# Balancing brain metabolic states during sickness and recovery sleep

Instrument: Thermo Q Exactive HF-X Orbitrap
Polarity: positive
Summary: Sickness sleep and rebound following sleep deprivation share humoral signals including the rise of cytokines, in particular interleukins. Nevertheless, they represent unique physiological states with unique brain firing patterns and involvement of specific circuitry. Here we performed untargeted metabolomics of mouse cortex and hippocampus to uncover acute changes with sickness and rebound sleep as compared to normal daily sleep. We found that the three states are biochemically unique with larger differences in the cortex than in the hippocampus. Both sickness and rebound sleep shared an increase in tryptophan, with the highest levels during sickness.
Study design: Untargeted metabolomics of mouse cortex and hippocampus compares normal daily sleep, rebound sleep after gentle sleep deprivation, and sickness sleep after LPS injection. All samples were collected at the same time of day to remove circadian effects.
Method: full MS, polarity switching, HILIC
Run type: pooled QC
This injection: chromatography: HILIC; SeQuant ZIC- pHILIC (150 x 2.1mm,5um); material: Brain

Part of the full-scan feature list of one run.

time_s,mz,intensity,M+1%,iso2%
372,125.0707,3.7e6,-,-
372,130.0862,1.0e6,-,-
372,137.0585,6.8e5,-,-
372,137.0422,5.6e5,-,-
374,150.0266,6.2e5,-,-
375,270.0850,4.7e5,-,-
375,149.1172,4.5e5,-,-
376,372.1507,2.4e6,16,-
376,400.1820,1.2e6,19,-
376,307.0434,8.2e5,-,-
376,439.1928,2.6e5,-,-
377,537.1679,2.1e6,21,-
377,291.0694,1.9e6,-,-
377,407.1991,1.9e6,14,-
377,132.1037,4.9e5,-,-
377,132.1047,3.9e5,-,-
377,67.2707,3.6e5,-,-
377,480.1752,3.4e5,-,-
377,119.0352,3.2e5,-,-
377,67.2713,3.1e5,-,-
377,174.1487,3.0e5,-,-
378,143.1066,9.0e5,-,-
378,212.0693,8.6e5,-,-
378,215.1640,5.8e5,-,-
378,559.1499,5.0e5,33,-
378,220.1819,2.9e5,-,-
379,135.1015,3.3e6,-,-
379,138.0428,2.0e6,7,-
379,98.0712,1.4e6,-,-
379,73.0759,9.1e5,-,-
379,112.0868,6.3e5,-,-
379,140.0816,4.6e5,-,-
379,110.0348,3.9e5,-,-
379,241.1196,3.6e5,-,-
380,137.0334,8.9e5,-,-
380,350.2063,3.3e5,-,-
380,137.0391,2.8e5,-,-
380,481.2319,2.6e5,-,-
381,214.0907,5.4e6,-,-
381,175.0712,1.7e6,-,-
381,133.0316,1.5e6,-,-
381,714.4677,1.2e6,40,-
381,137.0428,9.4e5,-,-
381,415.2107,6.9e5,-,-
381,91.1068,4.6e5,-,-
381,199.0633,3.5e5,-,-
383,137.0491,9.8e5,-,-
383,137.0499,3.9e5,-,-
383,69.0699,3.0e5,-,-
383,105.0334,2.6e5,-,-
384,144.9821,1.3e6,-,-
384,213.1231,3.2e5,-,-
385,158.0679,2.1e6,-,-
385,156.0667,2.7e5,-,-
386,210.1335,2.6e6,-,-
386,195.1227,4.5e5,-,-
386,133.0720,4.1e5,-,-
386,156.0874,3.8e5,-,-
387,125.0709,3.7e6,-,-
387,135.1015,3.3e6,-,-
387,152.0545,2.0e6,7,-
387,139.0501,1.9e6,7,-
387,212.0991,1.7e6,-,-
387,83.0603,1.3e6,-,-
387,424.1522,3.5e5,-,-
387,418.1386,3.0e5,-,-
388,155.0687,4.1e6,-,-
388,122.0811,2.3e6,-,-
388,212.1016,1.0e6,-,-
388,212.0687,6.0e5,-,-
388,150.0618,4.1e5,-,-
388,156.0671,3.8e5,-,-
388,150.0726,3.6e5,-,-
388,352.1232,3.2e5,-,-
389,392.1479,2.3e6,14,-
389,356.1164,4.2e5,-,-
389,150.0432,4.1e5,-,-
389,150.0736,4.1e5,-,-
391,248.1490,5.1e6,13,-
391,109.0633,4.1e6,-,-
391,104.0528,1.9e6,-,-
391,155.0750,1.4e6,17,50
391,87.0263,3.0e5,-,-
392,155.0688,4.6e6,19,15
392,107.0653,8.5e5,-,-
392,212.1200,7.9e5,-,-
392,173.0920,5.4e5,-,-
392,367.1594,4.5e5,-,-
392,158.0762,4.2e5,-,-
392,151.0577,4.2e5,-,-
392,91.0397,3.3e5,-,-
392,100.0504,3.0e5,-,-
393,109.0633,4.3e6,-,-
393,140.0443,5.8e5,-,-
393,102.0549,5.6e5,-,-
393,156.0865,4.6e5,-,-
394,158.0678,4.3e6,-,-
395,222.1252,7.4e5,-,-
395,315.1579,7.2e5,-,-
395,156.0889,4.6e5,-,-
395,194.1021,3.2e5,-,-
396,190.1073,4.5e6,7,-
396,132.1019,3.4e6,-,-
396,212.0901,1.0e6,-,-
396,172.1160,7.9e5,-,-
396,156.0758,7.6e5,-,-
396,268.1036,4.1e5,-,-
396,127.1229,3.6e5,-,-
397,98.0712,9.4e5,-,-
397,110.0712,3.2e5,-,-
400,224.1127,4.7e6,8,-
400,158.0447,5.6e5,-,-
400,155.0104,4.8e5,-,-
401,139.0501,5.1e5,-,-
403,234.0769,2.4e6,-,-
403,188.0705,2.0e6,-,-
403,261.1442,6.4e5,-,-
404,491.2528,2.5e6,20,-
405,246.1302,3.5e6,21,-
405,250.0507,7.1e5,-,-
406,140.1433,2.4e6,9,-
407,210.1336,1.8e6,-,-
407,245.1607,1.1e6,15,-
407,126.0549,3.7e5,-,-
410,188.1281,2.7e5,-,-
411,204.0867,3.1e6,9,5
411,487.1777,1.1e6,14,-
411,455.1801,1.0e6,20,-
411,123.0552,7.7e5,-,-
411,203.1027,4.1e5,-,-
411,416.1844,4.1e5,-,-
411,113.0345,2.7e5,-,-
411,295.1285,2.6e5,-,-
411,248.1239,2.6e5,-,-
412,146.0600,1.4e6,12,-
412,113.0538,1.0e6,-,-
412,144.0807,8.6e5,-,-
412,118.0651,8.5e5,-,-
412,159.0916,7.1e5,-,-
412,227.0788,6.0e5,-,-
412,132.0808,4.7e5,-,-
412,409.1866,3.5e5,-,-
412,218.1134,3.3e5,-,-
412,170.0600,3.0e5,-,-
412,348.0660,2.8e5,-,-
413,224.1279,2.4e6,-,-
413,126.0549,6.3e5,-,-
413,130.0651,2.7e5,-,-
414,204.0866,3.7e6,9,4
414,86.0600,1.3e6,-,-
414,212.1189,9.1e5,-,-
414,282.0828,4.7e5,-,-
415,186.0760,1.4e6,-,-
415,222.0970,1.0e6,-,-
416,125.0362,6.9e5,-,-
418,245.0765,2.7e6,8,-
418,209.0556,8.4e5,-,-
418,204.0531,5.5e5,-,-
418,155.0450,4.9e5,-,-
418,312.9864,2.7e5,-,-
419,126.0549,5.1e5,-,-
419,208.0450,4.3e5,-,-
420,212.0989,1.8e6,-,-
420,148.0967,1.5e6,-,-
420,313.9827,1.1e6,15,10
420,212.1024,9.6e5,-,-
420,212.1039,4.2e5,-,-
420,340.0467,2.6e5,-,-
421,210.0609,1.3e6,-,-
421,183.0433,8.9e5,-,-
421,338.0495,3.2e5,-,-
421,228.0713,3.2e5,-,-
421,198.0971,2.6e5,-,-
422,713.0657,1.3e6,15,75
422,118.0959,3.4e5,-,-
424,319.1131,3.8e6,9,-
424,125.0709,3.2e6,-,-
424,132.1018,2.1e6,-,-
424,212.0896,1.1e6,-,-
424,711.0688,1.0e6,-,-
424,709.0719,5.7e5,-,-
424,118.0833,3.8e5,-,-
424,186.1851,3.4e5,-,-
424,235.0921,2.9e5,-,-
425,152.0566,2.2e6,-,-
425,212.0694,9.7e5,-,-
425,254.0801,8.6e5,-,-
425,144.0655,6.1e5,-,-
425,717.0599,5.7e5,-,-
425,124.1022,4.2e5,-,-
425,174.1600,3.8e5,-,-
425,174.0396,3.5e5,-,-
425,176.1281,3.2e5,-,-
425,224.0586,3.0e5,-,-
427,84.0807,1.1e6,-,-
427,203.1389,1.0e6,-,-
427,133.0607,9.6e5,-,-
427,213.0948,9.4e5,-,-
427,115.0501,4.8e5,-,-
427,124.1106,4.6e5,-,-
428,194.1021,2.9e6,7,-
428,212.0890,1.2e6,-,-
428,212.1194,1.1e6,-,-
428,119.0832,2.9e5,-,-
429,135.1015,3.2e6,-,-
429,166.0723,1.4e6,-,-
429,123.0966,1.1e6,-,-
429,367.1429,6.5e5,23,-
429,329.1735,3.9e5,-,-
429,356.2172,3.3e5,-,-
429,335.1873,2.7e5,-,-
429,196.0637,2.6e5,-,-
430,116.0705,3.8e6,-,-
430,315.1578,7.5e5,-,-
431,162.0760,2.0e6,7,-
431,86.0600,1.4e6,-,-
431,126.0661,3.2e5,-,-
432,122.0813,2.8e6,-,-
432,160.0967,2.4e6,5,-
432,378.1322,4.4e5,-,-
432,258.1081,3.1e5,-,-
433,75.0755,5.7e5,-,-
433,335.1096,5.2e5,-,-
435,282.1460,1.1e6,12,-
435,175.0576,4.8e5,-,-
435,119.0854,3.4e5,-,-
435,111.0804,3.0e5,-,-
436,70.0651,2.9e6,-,-
436,155.0102,3.6e5,-,-
436,166.1073,2.7e5,-,-
438,116.0672,8.4e5,-,-
439,125.0708,3.0e6,-,-
439,116.0601,2.5e6,-,-
439,116.0678,1.5e6,-,-
439,116.0744,1.3e6,-,-
439,117.0674,1.0e6,-,-
439,116.0797,9.7e5,-,-
439,116.0769,5.7e5,-,-
439,212.1046,3.7e5,-,-
439,116.0475,3.6e5,-,-
440,212.0885,8.6e5,-,-
440,240.1088,5.9e5,-,-
440,243.1613,3.3e5,-,-
441,116.4350,3.0e5,-,-
442,327.1578,1.9e6,13,-
442,198.0888,1.8e6,-,-
442,333.1717,1.3e6,-,-
442,237.1474,1.0e6,-,-
442,231.1336,6.8e5,-,-
444,231.1700,3.5e6,10,-
444,122.0732,2.2e6,-,-
444,122.0869,2.0e6,15,-
444,122.0951,2.0e6,-,-
444,121.0873,2.0e6,-,-
444,134.1174,1.4e6,-,-
444,117.0676,1.3e6,-,-
444,157.0970,6.8e5,-,-
444,163.1108,4.4e5,-,-
444,225.1311,4.3e5,-,-
444,354.2016,2.9e5,-,-
444,445.1641,2.6e5,-,-
445,122.0739,1.6e6,-,-
445,141.9990,7.3e5,-,-
445,195.1226,3.9e5,-,-
446,122.0863,3.8e6,7,107
446,212.0987,1.6e6,-,-
446,116.0744,6.3e5,-,-
446,116.0751,4.0e5,-,-
446,164.9946,3.2e5,-,-
447,230.0423,3.1e5,-,-
448,146.0810,5.0e6,5,-
448,135.1014,3.3e6,-,-
448,190.1436,1.1e6,-,-
448,213.0155,5.5e5,-,-
448,463.1454,3.3e5,-,-
449,127.1117,5.4e5,-,-
450,192.0653,9.6e5,-,-
450,139.1117,7.0e5,-,-
451,223.0963,9.0e5,-,-
453,162.1284,4.5e5,-,-
453,221.0183,3.0e5,-,-
453,204.0978,2.9e5,-,-
453,391.9598,2.9e5,35,-
453,302.0993,2.8e5,-,-
454,224.1279,2.7e6,-,-
454,199.0364,2.0e6,5,-
454,160.1331,1.9e6,-,-
454,73.0647,4.2e5,-,-
454,786.1630,3.8e5,39,-
455,182.0809,2.4e6,-,-
455,84.0807,3.3e5,-,-
455,104.0788,2.8e5,-,-
456,247.1650,3.4e6,9,-
456,189.1232,3.3e6,8,-
456,315.1578,7.7e5,-,-
456,158.0923,2.7e5,-,-
457,122.0812,4.2e6,-,-
457,136.0756,2.2e6,-,-
457,203.0524,1.2e6,-,-
457,306.0802,5.2e5,-,-
457,247.1286,5.0e5,-,-
457,133.0606,4.2e5,-,-
457,124.0999,4.1e5,-,-
457,190.0820,3.8e5,-,-
457,249.1846,3.8e5,-,-
457,113.0596,2.7e5,-,-
458,174.0846,2.0e6,-,-
458,143.0814,1.2e6,-,-
458,180.0865,6.6e5,-,-
458,198.0971,6.5e5,-,-
458,137.0457,4.4e5,-,-
458,112.0868,3.9e5,-,-
458,429.0881,3.2e5,-,-
459,138.0823,5.2e6,-,-
459,165.0544,4.9e6,-,-
459,152.1280,2.1e6,-,-
459,194.1174,9.1e5,-,-
459,327.0075,7.0e5,-,-
459,85.0283,6.8e5,-,-
459,610.1832,2.6e5,-,-
460,162.1081,4.8e6,-,-
460,162.0966,4.2e6,8,-
460,162.1299,3.3e6,-,-
460,163.1094,2.0e6,7,-
460,102.0913,1.9e6,-,-
460,98.9841,1.8e6,-,-
460,162.1235,1.2e6,-,-
460,103.0389,1.1e6,-,-
460,147.1207,9.5e5,-,-
460,162.1040,8.8e5,-,-
460,158.0811,3.0e5,-,-
462,162.1086,4.1e6,7,4
462,162.1002,9.8e5,-,-
462,150.0266,7.2e5,-,-
462,161.5138,4.7e5,-,-
462,162.7142,4.5e5,-,-
462,369.2127,3.6e5,-,-
462,325.0344,3.1e5,-,-
462,212.1108,3.0e5,-,-
462,285.0134,2.6e5,-,-
463,125.0507,4.2e6,-,-
463,162.1163,3.7e6,12,102
463,119.0491,2.2e6,-,-
463,91.0542,1.9e6,12,-
463,149.0508,1.7e6,-,-
463,269.0392,1.6e6,-,-
463,438.1581,1.2e6,-,-
463,93.0609,1.2e6,-,-
463,275.1345,1.1e6,-,-
463,162.1186,1.1e6,-,-
463,101.0692,1.0e6,-,-
463,430.1375,9.6e5,-,-
463,162.1068,8.8e5,-,-
463,428.1310,8.3e5,-,-
463,199.1690,7.6e5,-,-
463,403.1956,6.5e5,-,-
463,140.0106,6.3e5,-,-
463,173.0208,5.6e5,-,-
463,373.1816,5.1e5,-,-
463,219.1741,5.1e5,-,-
463,219.1338,4.7e5,-,-
463,155.0702,4.2e5,-,-
463,304.2478,3.6e5,-,-
463,538.1620,3.6e5,-,-
463,239.1058,3.2e5,-,-
463,350.1204,3.0e5,-,-
463,251.1276,2.7e5,-,-
464,123.0440,4.5e6,13,-
464,147.0440,1.9e6,-,-
464,156.0741,1.9e6,-,-
464,118.0650,8.4e5,-,-
464,162.1251,8.4e5,-,-
464,162.1020,7.1e5,-,-
464,115.0865,6.1e5,-,-
464,393.1681,5.7e5,-,-
464,120.0717,4.9e5,-,-
464,194.1125,3.5e5,-,-
464,183.0782,3.2e5,-,-
465,130.0675,4.9e6,-,-
465,144.0655,4.8e6,-,-
465,191.1049,4.5e6,-,-
465,121.0558,2.2e6,-,-
465,172.1695,1.5e6,-,-
465,98.0777,1.3e6,-,-
465,97.0558,9.1e5,-,-
465,162.1208,8.6e5,-,-
465,95.0491,8.4e5,-,-
465,215.0940,5.9e5,-,-
465,375.1883,4.8e5,-,-
465,365.1612,4.3e5,-,-
465,222.1123,2.7e5,-,-
466,127.0759,2.0e6,-,-
466,173.0808,1.1e6,-,-
466,163.1327,8.3e5,-,-
466,84.0443,7.6e5,-,-
466,395.1751,5.0e5,-,-
466,121.0647,4.8e5,-,-
466,391.2836,4.2e5,38,-
466,146.1315,3.9e5,-,-
467,276.1438,2.9e6,15,-
